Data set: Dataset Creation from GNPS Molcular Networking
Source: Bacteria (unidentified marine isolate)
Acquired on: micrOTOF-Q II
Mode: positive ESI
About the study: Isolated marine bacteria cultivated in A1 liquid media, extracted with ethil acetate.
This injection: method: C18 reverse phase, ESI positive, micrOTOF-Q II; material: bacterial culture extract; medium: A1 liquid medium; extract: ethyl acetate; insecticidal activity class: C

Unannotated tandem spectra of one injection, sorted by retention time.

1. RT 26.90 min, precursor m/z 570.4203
strong (over 10%): [553.4122; 103.0399; 554.4196; 568.3569; 567.3652; 385.1991; 270.0355; 371.2178; 301.2731; 555.3968; 508.3798; 257.2389; 117.0884; 327.2163; 568.5867; 381.3158; 279.1323; 292.1375]

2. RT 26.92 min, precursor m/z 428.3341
strong (over 10%): [271.1522; 272.1562; 411.3055; 121.0624]
weak (up to 10%): [285.1694; 291.2211; 133.0803; 305.2588; 91.0517; 105.0606; 335.2609; 261.2131; 286.1639; 135.0815; 103.0477; 412.3462; 355.2550; 273.1602]

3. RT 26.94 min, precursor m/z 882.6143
strong (over 10%): [291.2219; 846.5942; 130.0363; 268.9981; 301.1302; 334.1238; 356.2095; 107.0072; 494.2430; 133.0814; 113.0628; 499.0620; 440.9679; 276.0876; 425.1996; 194.1740; 280.1235; 866.6094]

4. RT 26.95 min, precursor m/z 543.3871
strong (over 10%): [529.3707; 291.2343; 335.2550; 121.0615; 403.2291; 292.0597; 292.2315]
weak (up to 10%): [541.2996; 359.2095; 485.3445; 399.2169; 107.0822; 511.3465; 270.0335; 530.3706; 317.2442; 524.3779; 133.0874]

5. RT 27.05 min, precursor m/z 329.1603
strong (over 10%): [106.0767; 108.0321; 327.2362; 95.0843; 129.0110; 327.3008; 313.3377; 130.0786; 93.0627; 303.2580; 270.0307; 109.0908; 313.2270; 286.1944; 283.1142]

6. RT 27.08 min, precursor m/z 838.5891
strong (over 10%): [838.5884; 425.2117; 822.5576; 746.5005; 426.2260]
weak (up to 10%): [273.2169; 379.3011; 133.0725; 292.2300; 823.5527; 437.2941; 291.2415; 617.4329; 821.5721; 317.2590; 119.0641; 745.5079; 805.5693]

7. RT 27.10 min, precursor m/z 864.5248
strong (over 10%): [105.0705; 848.4841; 849.5674; 745.4393; 744.4382; 106.0677; 121.0644; 401.2235; 596.2589; 107.0863; 847.4824; 103.0463; 135.0813; 307.0512; 437.3344; 131.0605; 92.0504; 478.4191]

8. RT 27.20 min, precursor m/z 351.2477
strong (over 10%): [351.2444]
weak (up to 10%): [309.1879; 333.2974; 349.2830; 134.0842; 308.2755; 121.0936; 124.0664; 297.1418; 296.1968; 202.8517; 315.2336; 301.2127; 331.1325; 295.7875; 332.8596; 349.0953; 348.6556]

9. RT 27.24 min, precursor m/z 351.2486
strong (over 10%): [351.2468]
weak (up to 10%): [349.2561; 268.9388; 119.0824; 110.0569; 293.2379; 335.2416; 326.1777; 335.1382; 299.2722; 333.2895; 273.2137; 309.2115; 333.7374; 329.3159; 348.9589; 334.0602; 274.9474]

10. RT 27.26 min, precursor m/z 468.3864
strong (over 10%): [451.3589; 283.1738; 291.2249; 452.3622; 133.0821; 301.2741]
weak (up to 10%): [363.3050; 315.1784; 284.1777; 407.3344; 455.3289; 311.1901; 453.3694; 105.0634; 408.3334; 257.2372; 89.0527; 107.0818]

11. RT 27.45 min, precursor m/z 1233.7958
strong (over 10%): [1233.7893]
weak (up to 10%): [507.4552; 357.1489; 490.4358; 703.5773; 761.5935; 491.4325; 433.1708; 686.5925; 704.5606; 642.2653; 615.2781; 1218.7657; 1216.7935; 322.1558; 345.1394; 508.4610; 1188.7594]

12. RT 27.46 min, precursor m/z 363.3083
strong (over 10%): [361.2501; 343.2147; 345.2414; 107.0678; 259.1695; 327.2256; 111.1487; 97.0967; 133.0763; 321.2056; 91.0448; 225.2701; 336.9864]
weak (up to 10%): [167.1931; 359.2235; 359.4230]
